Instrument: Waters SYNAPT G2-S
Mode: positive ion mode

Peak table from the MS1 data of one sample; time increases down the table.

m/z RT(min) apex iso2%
210.407 13.79 3.3e2 -
361.824 13.79 2.5e2 -
205.417 13.79 2.3e2 -
146.952 13.79 2.3e2 -
303.884 13.87 8.2e2 -
192.923 13.87 8.2e2 -
218.868 13.87 8.0e2 -
224.910 13.87 5.3e2 -
240.893 13.87 4.7e2 -
226.395 13.87 3.5e2 -
155.959 13.87 3.3e2 -
260.888 13.87 3.0e2 -
173.871 13.87 2.9e2 -
131.975 13.87 2.9e2 -
205.914 13.87 2.9e2 -
174.879 13.87 2.8e2 -
334.821 13.87 2.3e2 -
207.112 13.87 2.3e2 -
317.851 13.87 2.2e2 -
234.863 13.93 1.3e3 -
276.885 13.93 1.2e3 -
188.938 13.93 1.0e3 -
197.910 13.93 9.8e2 -
392.816 13.93 6.8e2 -
149.956 13.93 6.4e2 -
172.863 13.93 6.3e2 -
210.932 13.93 4.8e2 -
234.942 13.93 4.3e2 -
240.393 13.93 4.2e2 -
347.817 13.93 3.9e2 -
227.951 13.93 3.5e2 -
140.971 13.93 3.4e2 -
160.951 13.93 3.3e2 -
260.862 13.93 3.1e2 -
231.961 13.93 2.5e2 -
335.858 13.93 2.5e2 -
336.863 13.93 1.8e2 -
214.894 13.93 1.7e2 -
400.803 13.93 1.6e2 -
345.875 13.93 1.6e2 -
